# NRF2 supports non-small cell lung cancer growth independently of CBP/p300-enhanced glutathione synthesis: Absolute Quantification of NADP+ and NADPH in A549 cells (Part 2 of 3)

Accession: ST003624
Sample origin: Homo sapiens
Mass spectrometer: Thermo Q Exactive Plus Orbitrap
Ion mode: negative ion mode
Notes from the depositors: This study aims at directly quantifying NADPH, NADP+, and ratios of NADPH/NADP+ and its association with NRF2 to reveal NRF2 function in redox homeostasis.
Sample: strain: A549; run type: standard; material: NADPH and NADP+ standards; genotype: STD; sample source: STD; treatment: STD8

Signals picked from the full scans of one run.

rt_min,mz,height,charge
9.25,156.944,9.4e5,-
9.26,155.002,3.8e5,-
9.26,143.021,3.3e5,-
9.26,217.027,2.9e4,-
9.27,216.982,3.9e4,-
9.27,141.032,3.0e4,-
9.27,216.976,2.6e4,-
9.27,156.944,1.0e6,-
9.30,116.929,2.5e5,-
9.30,172.966,7.2e4,-
9.30,173.961,3.3e4,-
9.31,172.952,6.9e4,-
9.32,141.012,2.9e5,-
9.32,61.021,5.9e4,-
9.33,73.030,3.9e5,-
9.35,155.002,3.7e5,-
9.36,94.981,1.2e6,-
9.36,61.988,1.0e6,-
9.36,132.982,4.5e5,-
9.36,76.970,3.0e5,-
9.36,96.978,3.1e4,-
9.37,299.013,2.6e4,-
9.38,173.962,3.2e4,-
9.38,216.977,2.6e4,-
9.39,73.030,4.5e5,-
9.39,132.982,4.9e5,-
9.40,94.981,1.0e6,-
9.40,61.988,9.6e5,-
9.40,141.012,2.9e5,-
9.41,172.966,6.1e4,-
9.42,141.013,3.2e5,-
9.42,173.961,2.8e4,-
9.43,76.970,3.0e5,-
9.43,156.944,9.8e5,-
9.46,376.997,3.0e4,-
9.47,61.988,9.7e5,-
9.47,216.979,4.2e4,-
9.47,76.970,3.1e5,-
9.48,156.944,1.0e6,-
9.51,73.030,4.4e5,-
9.51,94.981,1.1e6,-
9.51,503.006,3.3e4,-
9.52,216.980,2.6e4,-
9.52,156.944,1.0e6,-
9.52,73.030,4.1e5,-
9.54,154.942,1.2e5,-
9.54,156.944,9.0e5,-
9.55,172.966,6.9e4,-
9.56,76.970,3.1e5,-
9.56,83.025,2.1e5,-
9.57,172.950,8.4e4,-
9.58,94.981,1.1e6,-
9.58,141.012,3.2e5,-
9.59,73.030,4.3e5,-
9.59,76.970,2.7e5,-
9.59,143.021,2.9e5,-
9.61,299.013,2.9e4,-
9.62,155.947,1.5e6,-
9.63,175.043,9.5e5,-
9.63,172.966,7.3e4,-
9.63,61.988,9.8e5,-
9.63,173.962,2.6e4,-
9.64,202.030,3.1e4,-
9.64,132.982,4.6e5,-
9.66,216.979,3.3e4,-
9.67,299.013,3.7e4,-
9.68,94.981,1.1e6,-
9.68,61.988,1.0e6,-
9.68,141.012,2.9e5,-
9.68,173.962,2.8e4,-
9.69,73.030,4.0e5,-
9.71,132.982,4.1e5,-
9.72,73.030,4.3e5,-
9.72,141.012,2.9e5,-
9.72,172.966,7.2e4,-
9.73,76.970,3.2e5,-
9.73,155.947,1.5e6,-
9.74,175.043,9.4e5,-
9.74,132.982,4.5e5,-
9.75,96.978,2.7e4,-
9.77,156.944,1.0e6,-
9.78,94.981,1.0e6,-
9.80,61.988,9.4e5,-
9.80,73.030,4.0e5,-
9.80,68.996,1.3e5,-
9.81,94.981,1.0e6,-
9.81,172.952,7.0e4,-
9.82,172.950,7.6e4,-
9.82,61.988,9.6e5,-
9.82,73.030,4.2e5,-
9.82,99.007,1.9e5,-
9.82,216.973,2.9e4,-
9.83,76.970,3.1e5,-
9.84,156.944,1.0e6,-
9.84,175.043,9.8e5,-
9.84,94.981,1.0e6,-
9.84,73.030,3.7e5,-
9.84,141.028,4.4e4,-
9.84,141.005,3.8e4,-
9.84,216.980,3.3e4,-
9.85,173.962,2.8e4,-
9.85,216.986,6.5e4,-
9.87,141.012,3.1e5,-
9.88,94.981,1.1e6,-
9.89,141.007,4.3e4,-
9.89,141.030,4.1e4,-
9.89,217.026,3.8e4,-
9.90,61.988,9.9e5,-
9.90,76.970,2.6e5,-
9.90,90.972,8.1e4,-
9.91,173.962,3.0e4,-
9.91,216.980,2.8e4,-
9.92,141.012,3.1e5,-
9.92,172.951,6.7e4,-
9.93,94.981,1.1e6,-
9.93,61.988,9.9e5,-
9.93,156.944,9.5e5,-
9.93,73.030,4.1e5,-
9.96,141.013,2.9e5,1
9.99,132.982,4.3e5,-
10.00,155.947,1.4e6,-
10.00,73.030,4.0e5,-
10.02,141.012,3.3e5,-
10.02,76.970,2.9e5,-
10.02,172.950,6.7e4,-
10.03,132.982,4.3e5,-
10.03,155.947,1.4e6,-
10.03,73.030,4.2e5,-
10.03,99.007,2.3e5,-
10.03,172.966,7.5e4,-
10.03,696.988,2.5e4,-
10.05,117.020,7.0e4,-
10.05,141.012,3.2e5,-
10.06,94.981,1.0e6,-
10.06,132.982,4.7e5,-
10.06,155.947,1.5e6,-
10.07,73.030,4.2e5,-
10.07,141.023,2.6e5,-
10.08,141.012,3.2e5,1
10.10,156.944,1.1e6,-
10.10,132.982,4.6e5,-
10.10,644.963,5.2e4,-
10.11,61.988,9.5e5,-
10.11,172.950,6.9e4,-
10.12,76.970,3.0e5,-
10.12,99.007,2.3e5,-
10.13,61.988,9.8e5,-
10.14,217.027,3.0e4,-
10.15,141.012,3.0e5,-
10.15,83.025,1.9e5,-
10.15,73.030,3.9e5,-
10.15,76.970,2.9e5,-
10.18,94.981,1.1e6,-
10.18,83.025,1.9e5,-
10.19,141.030,4.5e4,-
10.19,217.027,4.1e4,-
10.19,216.977,2.9e4,-
10.20,73.030,4.2e5,-
10.21,76.970,3.1e5,-
10.22,73.030,4.2e5,-
10.22,154.942,9.9e4,-
10.22,83.025,2.2e5,-
10.23,173.962,2.9e4,-
10.23,141.012,3.3e5,-
10.23,76.970,2.6e5,-
10.24,156.944,9.8e5,-
10.26,156.944,8.9e5,-
10.26,76.970,2.9e5,-
10.26,216.983,3.9e4,-
10.27,61.988,1.0e6,-
10.27,73.030,4.5e5,-
10.27,143.021,3.2e5,-
10.27,99.007,2.1e5,-
10.27,172.950,7.1e4,-
10.27,172.966,6.8e4,-
10.29,155.947,1.5e6,-
10.29,76.970,2.8e5,-
10.29,99.007,1.9e5,-
10.29,132.982,4.5e5,-
10.30,94.981,1.0e6,-
10.30,173.962,3.1e4,-
10.32,94.981,1.0e6,-
10.32,299.013,3.2e4,-
10.34,155.947,1.5e6,-
10.34,175.043,9.7e5,-
10.34,216.979,2.9e4,-
10.35,76.970,2.9e5,-
10.36,156.944,9.6e5,-
10.37,132.982,4.5e5,1
10.37,76.970,3.2e5,-
10.37,172.966,6.6e4,-
10.37,217.027,3.3e4,-
10.38,94.981,1.1e6,-
10.38,141.012,2.9e5,-
10.39,99.007,1.7e5,-
10.39,172.951,7.1e4,-
10.39,243.368,2.6e4,-
10.40,216.980,2.8e4,-
10.40,73.030,4.5e5,-
10.42,155.947,1.4e6,-
